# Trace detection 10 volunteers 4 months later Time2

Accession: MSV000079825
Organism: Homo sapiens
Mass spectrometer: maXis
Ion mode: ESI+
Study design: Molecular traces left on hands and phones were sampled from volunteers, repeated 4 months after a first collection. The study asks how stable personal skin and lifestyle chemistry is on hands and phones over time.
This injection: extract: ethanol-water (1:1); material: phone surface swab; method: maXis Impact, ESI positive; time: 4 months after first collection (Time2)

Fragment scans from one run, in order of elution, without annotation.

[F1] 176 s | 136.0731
                     Mass    relative abundance (%)
                 119.0870                       100
                 136.0696                        75

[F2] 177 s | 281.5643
                     Mass    relative abundance (%)
                 107.0837                        18
                 121.0278                        35
                 172.0668                        18
                 181.0501                       100
                 219.0109                        28
                 237.0272                        24
                 241.1378                        20
                 252.0883                        17
                 270.0556                        78
                 279.0613                        20

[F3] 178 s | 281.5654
                     Mass    relative abundance (%)
                  99.0529                        37
                 119.0849                        41
                 160.0334                        50
                 171.9990                        43
                 175.0058                        45
                 181.0521                       100
                 201.0128                        38
                 227.1734                        46
                 241.9886                        42
                 270.0584                        79

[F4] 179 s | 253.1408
                     Mass    relative abundance (%)
                  99.0767                        14
                 115.0304                        13
                 135.1056                        12
                 160.0383                        12
                 160.0862                        12
                 163.1348                        11
                 190.1312                        16
                 191.0901                        15
                 226.0887                        12
                 253.1428                       100

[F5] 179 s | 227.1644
                     Mass    relative abundance (%)
                 119.0219                        35
                 127.1091                       100
                 141.0004                        40
                 142.9782                        37
                 156.0677                        40
                 204.9622                        39
                 209.1546                        82
                 209.1950                        36
                 216.0902                        40
                 227.1684                        95

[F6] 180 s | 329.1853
                     Mass    relative abundance (%)
                 142.0919                        55
                 149.0744                        54
                 179.1009                        61
                 201.0026                        65
                 211.0673                        55
                 266.1379                        62
                 277.0493                       100
                 295.0585                        63
                 302.0932                        58
                 327.1541                        62

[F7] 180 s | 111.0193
                     Mass    relative abundance (%)
                  79.0181                       100
                  87.9835                        42
                  88.0227                        43
                  91.0062                        38
                  91.0268                        38
                  96.0085                        50
                  99.0146                        43
                 100.0106                        47
                 100.0278                        41
                 101.0075                        40

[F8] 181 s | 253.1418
                     Mass    relative abundance (%)
                  85.0293                        20
                  85.0991                        20
                 151.1421                        20
                 181.0278                        25
                 191.1534                        20
                 198.0634                        23
                 199.1601                        23
                 209.0770                        21
                 210.1575                        28
                 253.1409                       100

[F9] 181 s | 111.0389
                     Mass    relative abundance (%)
                  79.0226                       100
                  86.9987                        83
                  88.0040                        84
                  88.0199                        84
                  91.8711                        61
                  97.9527                        73
                  98.0059                        85
                 100.0139                        76
                 106.0146                        29

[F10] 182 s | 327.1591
                     Mass    relative abundance (%)
                 151.0787                        65
                 155.0326                        42
                 163.0796                        76
                 165.0852                        45
                 171.0631                        43
                 187.0619                        45
                 267.1225                        67
                 282.0964                        71
                 285.2815                        61
                 327.1631                       100

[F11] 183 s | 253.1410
                     Mass    relative abundance (%)
                 111.1238                        15
                 137.0954                        15
                 154.0652                        18
                 163.0331                        16
                 182.0682                        15
                 194.0839                        18
                 207.1070                        15
                 231.9858                        16
                 248.0098                        15
                 253.1398                       100

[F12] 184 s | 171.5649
                     Mass    relative abundance (%)
                 105.0251                        32
                 125.0343                        37
                 132.0051                        45
                 145.0545                        31
                 149.0128                        32
                 150.0151                        35
                 151.0491                        29
                 155.0630                        37
                 160.0551                        66
                 169.0616                       100

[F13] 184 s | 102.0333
                     Mass    relative abundance (%)
                  79.0173                       100
                  88.0225                        93
                  88.1105                         4
                  91.0252                        13
                  97.0292                        47
                  99.9741                        13
                 100.0284                         9

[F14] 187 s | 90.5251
                     Mass    relative abundance (%)
                  78.9907                        25
                  79.0169                        41
                  79.1004                         6
                  88.0074                        22
                  88.0221                       100

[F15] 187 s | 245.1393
                     Mass    relative abundance (%)
                  83.0878                        65
                  99.0806                        54
                 111.0839                        62
                 171.1076                        57
                 181.9742                        54
                 216.0930                        58
                 221.0862                        54
                 227.1248                        54
                 242.0874                        52
                 245.1423                       100

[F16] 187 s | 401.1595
                     Mass    relative abundance (%)
                 153.0516                        53
                 217.0566                        63
                 217.0882                       100
                 218.0865                        69
                 290.0917                        76
                 295.1370                        56
                 324.1324                        56
                 352.1444                        64
                 383.1469                        71
                 401.1612                        71

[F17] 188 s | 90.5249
                     Mass    relative abundance (%)
                  78.7291                        50
                  79.0173                       100
                  88.0235                        35
                  88.5225                        47
                  90.5274                        42

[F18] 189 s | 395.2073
                     Mass    relative abundance (%)
                  89.0580                        16
                 133.0890                        14
                 155.0995                        12
                 166.0940                        20
                 185.0611                        12
                 201.0857                        11
                 210.1129                        19
                 254.1368                        12
                 393.1910                        18
                 395.2034                       100

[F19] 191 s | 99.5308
                     Mass    relative abundance (%)
                  88.0040                        94
                  88.0226                        68
                  88.9981                       100
                  97.0094                        44

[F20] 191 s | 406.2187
                     Mass    relative abundance (%)
                  89.0582                        28
                 102.0671                        20
                 148.0531                        19
                 208.1283                        25
                 216.0813                        19
                 251.0623                        22
                 349.2225                        20
                 386.1631                        19
                 389.1086                        24
                 406.2130                       100

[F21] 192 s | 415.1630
                     Mass    relative abundance (%)
                 133.0866                        17
                 188.0984                        21
                 209.0487                        25
                 211.0938                        19
                 221.1424                        24
                 227.0578                       100
                 245.0681                        64
                 246.0743                        18
                 263.0813                        24
                 415.1602                        54

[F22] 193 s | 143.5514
                     Mass    relative abundance (%)
                  84.9568                        52
                 102.0321                        61
                 108.0839                        47
                 120.0294                        43
                 122.0191                        49
                 125.0941                        54
                 125.9594                        38
                 125.9837                        49
                 132.0423                        52
                 141.0452                       100

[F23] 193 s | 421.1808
                     Mass    relative abundance (%)
                  97.0369                        39
                 158.9926                        38
                 175.1109                        37
                 188.0976                        46
                 217.0888                        51
                 233.0766                        72
                 245.0660                        55
                 383.1623                        54
                 401.1741                       100
                 421.1833                        74

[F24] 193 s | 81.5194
                     Mass    relative abundance (%)
                  79.0152                       100
                  79.2811                        12

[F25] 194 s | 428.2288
                     Mass    relative abundance (%)
                  87.0461                        29
                 131.0694                        27
                 133.0821                        34
                 177.1181                        74
                 232.0745                        42
                 280.0717                        27
                 389.7694                        27
                 393.1715                        30
                 397.1078                        28
                 428.2234                       100

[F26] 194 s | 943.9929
                     Mass    relative abundance (%)
                 181.0516                        28
                 299.1783                        28
                 305.0310                        26
                 342.9618                        25
                 373.1420                        26
                 603.1916                        26
                 672.9938                        26
                 829.0956                        29
                 865.6316                        26
                 943.9904                       100

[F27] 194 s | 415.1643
                     Mass    relative abundance (%)
                 121.0715                        62
                 166.0929                        87
                 167.0702                        52
                 193.0925                        47
                 210.1137                        53
                 311.1160                        47
                 342.0999                        45
                 374.0883                        46
                 377.2050                        56
                 415.1673                       100

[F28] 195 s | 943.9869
                     Mass    relative abundance (%)
                 291.0180                        36
                 297.3122                        34
                 393.0100                        41
                 451.4962                        39
                 468.7852                        37
                 475.1321                        35
                 577.1199                        38
                 652.2723                        40
                 927.4596                        46
                 943.9918                       100

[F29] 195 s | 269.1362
                     Mass    relative abundance (%)
                 160.0534                        37
                 164.0716                        45
                 169.0673                        40
                 211.0904                        34
                 227.0593                        65
                 248.1665                        42
                 249.1645                        53
                 253.1860                        35
                 267.0478                        38
                 269.1327                       100

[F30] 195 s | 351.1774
                     Mass    relative abundance (%)
                 113.1174                        24
                 179.0703                        23
                 202.1002                        21
                 208.0624                        26
                 308.2549                        23
                 323.0621                        25
                 333.1826                        23
                 346.9874                        25
                 349.1927                        47
                 351.1750                       100

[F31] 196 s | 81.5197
                     Mass    relative abundance (%)
                  79.0165                       100
                  79.5218                        22

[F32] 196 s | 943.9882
                     Mass    relative abundance (%)
                 107.9682                        51
                 223.9780                        40
                 375.9733                        45
                 432.0507                        43
                 594.6833                        41
                 608.6396                        41
                 651.2563                        53
                 858.5911                        47
                 862.6487                        46
                 943.9924                       100

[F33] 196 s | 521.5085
                     Mass    relative abundance (%)
                 133.0860                        56
                 220.1021                        42
                 236.9562                        40
                 418.1451                        58
                 421.1294                        42
                 439.2536                        39
                 493.2457                       100
                 498.4908                        39
                 499.0154                        44
                 507.4945                        51

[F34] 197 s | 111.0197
                     Mass    relative abundance (%)
                  79.0155                        39
                  88.0033                        55
                  88.0216                       100
                  90.0074                        42
                 100.0040                        32
                 100.0298                        45
                 105.0149                        43
                 106.0126                        36
                 109.0201                        40

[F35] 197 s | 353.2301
                     Mass    relative abundance (%)
                  93.0692                        33
                 125.0966                        36
                 177.0494                        34
                 208.0969                        34
                 258.0735                        37
                 331.0884                        38
                 332.1285                        37
                 351.1843                        34
                 351.2149                        47
                 353.2321                       100

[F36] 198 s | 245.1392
                     Mass    relative abundance (%)
                 150.1089                        29
                 161.0596                        31
                 163.1109                        65
                 164.1175                        30
                 203.0605                        33
                 205.0788                        31
                 205.1313                        86
                 209.1327                        30
                 227.1511                        59
                 245.1410                       100

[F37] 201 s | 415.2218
                     Mass    relative abundance (%)
                 125.0965                        18
                 179.0330                        18
                 209.0280                        19
                 209.1143                        21
                 232.8717                        18
                 233.0786                       100
                 234.0936                        20
                 261.1034                        23
                 289.0825                        17
                 413.2998                        18

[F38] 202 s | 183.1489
                     Mass    relative abundance (%)
                  97.0447                        24
                 125.9876                        27
                 152.0592                        26
                 153.0466                        26
                 155.0647                        35
                 156.1376                       100
                 159.0453                        26
                 159.0653                        27
                 166.0813                        27
                 183.1457                        85

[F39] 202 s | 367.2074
                     Mass    relative abundance (%)
                 251.1272                        42
                 252.1264                        17
                 269.1526                        14
                 273.0224                        16
                 278.9704                        13
                 293.1401                        23
                 309.1746                        21
                 365.1303                        25
                 365.1967                        15
                 367.2062                       100

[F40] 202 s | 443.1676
                     Mass    relative abundance (%)
                 191.1753                        39
                 219.0844                        37
                 228.1279                        35
                 233.0790                       100
                 234.0862                        56
                 258.0892                        37
                 366.1018                        39
                 372.0663                        35
                 400.1514                        36
                 443.1735                        64

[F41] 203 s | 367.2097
                     Mass    relative abundance (%)
                 137.0627                        19
                 218.1016                        19
                 235.0360                        18
                 247.0953                        20
                 251.1255                        46
                 307.1833                        33
                 347.1928                        19
                 365.1403                        40
                 365.1964                        79
                 367.2069                       100

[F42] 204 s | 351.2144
                     Mass    relative abundance (%)
                 113.0686                        13
                 137.0627                        13
                 154.1244                        16
                 177.0784                        15
                 328.0423                        17
                 331.6568                        17
                 333.2021                        23
                 341.1030                        16
                 349.1982                        17
                 351.2122                       100

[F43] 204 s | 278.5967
                     Mass    relative abundance (%)
                 148.9965                        33
                 177.0493                        28
                 185.0557                        28
                 186.0593                        33
                 223.0881                        29
                 236.0867                        31
                 258.0907                        39
                 267.0848                       100
                 269.0971                        36
                 277.0723                        28

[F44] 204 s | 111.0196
                     Mass    relative abundance (%)
                  79.0048                        60
                  79.0187                        50
                  87.9984                        39
                  88.0217                        90
                  91.0222                        40
                  92.9309                        51
                  97.0094                        38
                  97.0251                        53
                  99.0126                        55
                 100.0091                       100

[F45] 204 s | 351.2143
                     Mass    relative abundance (%)
                 177.0254                        29
                 191.1202                        26
                 209.0854                        26
                 244.8573                        32
                 253.1097                        28
                 263.0945                        28
                 289.0079                        30
                 302.1078                        30
                 349.1906                        30
                 351.2178                       100

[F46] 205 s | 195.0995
                     Mass    relative abundance (%)
                  84.9595                        32
                 109.0648                        33
                 135.0870                        39
                 136.0731                        35
                 149.0572                        41
                 151.0906                        42
                 159.0804                        25
                 164.0969                        29
                 184.0769                        57
                 195.0963                       100

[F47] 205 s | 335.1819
                     Mass    relative abundance (%)
                 169.0490                        16
                 235.0756                        17
                 254.0891                        16
                 267.0865                        19
                 277.1716                        18
                 279.1664                        19
                 307.1130                        18
                 333.1557                        28
                 333.1957                        16
                 335.1809                       100

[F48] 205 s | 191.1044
                     Mass    relative abundance (%)
                  95.0843                        58
                  97.9880                        61
                 109.1022                        81
                 123.9660                        75
                 128.9906                        83
                 143.0423                       100
                 150.0161                        57
                 153.0441                        62
                 162.0612                        56
                 170.0363                        56

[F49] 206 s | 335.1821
                     Mass    relative abundance (%)
                  89.0601                        18
                 127.0765                        19
                 168.0775                        19
                 181.0464                        20
                 207.0873                        19
                 214.0120                        29
                 249.0984                        19
                 269.0840                        17
                 333.1602                        20
                 335.1836                       100

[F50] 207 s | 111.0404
                     Mass    relative abundance (%)
                  79.9986                        71
                  87.0042                        58
                  88.0040                        65
                  88.0216                       100
                  88.9981                        56
                  91.0279                        59
                  97.0114                        56
                  97.0290                        91
                 100.0095                        78
                 100.0397                        60

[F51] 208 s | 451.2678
                     Mass    relative abundance (%)
                 155.1044                        23
                 165.0927                        21
                 340.1333                        25
                 357.6518                        26
                 370.6664                        27
                 389.2744                        21
                 442.2321                        21
                 449.1825                        32
                 449.2518                        37
                 451.2694                       100

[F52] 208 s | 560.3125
                     Mass    relative abundance (%)
                 102.0744                        61
                 133.0874                       100
                 155.0994                        66
                 177.1128                        64
                 199.1200                        74
                 220.1343                        64
                 256.1617                        78
                 539.0983                        64
                 550.8197                        74
                 557.1950                        70

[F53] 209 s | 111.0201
                     Mass    relative abundance (%)
                  77.9962                        53
                  78.9977                        53
                  79.0175                        48
                  87.0051                       100
                  97.0260                        55
                  99.0160                        47
                 100.0118                        57
                 101.0078                        47
                 102.0351                        45
                 109.0232                        52

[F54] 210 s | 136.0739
                     Mass    relative abundance (%)
                  82.8901                        59
                  91.0488                        49
                  95.0843                        58
                 113.0241                       100
                 115.9628                        85
                 117.9623                        46
                 118.9653                        58
                 125.9862                        84
                 133.9812                        85
                 136.0754                        75

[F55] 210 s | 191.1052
                     Mass    relative abundance (%)
                 133.0614                        45
                 140.0612                        51
                 150.0128                        48
                 150.1258                        40
                 152.0804                        46
                 155.0374                        42
                 161.0796                        55
                 179.0703                        51
                 181.0838                        45
                 191.1042                       100

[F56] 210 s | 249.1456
                     Mass    relative abundance (%)
                 173.1097                        31
                 174.0222                        36
                 201.0742                        35
                 216.1162                        34
                 220.1076                        26
                 228.0865                        30
                 232.0765                        27
                 233.1480                        32
                 239.0252                        27
                 249.1494                       100

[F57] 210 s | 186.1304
                     Mass    relative abundance (%)
                  75.0350                        56
                 107.0889                        60
                 114.9565                        59
                 117.9812                        77
                 121.1043                        57
                 137.9821                        49
                 142.0324                        51
                 143.9554                        52
                 151.1125                        59
                 186.1317                       100

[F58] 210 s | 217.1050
                     Mass    relative abundance (%)
                 147.9973                        37
                 172.0509                        42
                 174.9870                        56
                 176.9496                        70
                 177.0836                        44
                 183.1060                        39
                 186.0578                        79
                 201.1109                        40
                 204.0681                        41
                 217.1084                       100

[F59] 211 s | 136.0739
                     Mass    relative abundance (%)
                 102.0342                         9
                 116.9702                        35
                 121.0912                        22
                 122.0370                        52
                 125.0142                        47
                 136.0712                       100

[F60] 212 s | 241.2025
                     Mass    relative abundance (%)
                 103.0721                        11
                 123.1149                        19
                 140.1425                        11
                 142.0444                        11
                 160.9914                        10
                 165.0289                        10
                 170.1143                        12
                 185.1161                        12
                 219.0580                        10
                 241.2035                       100
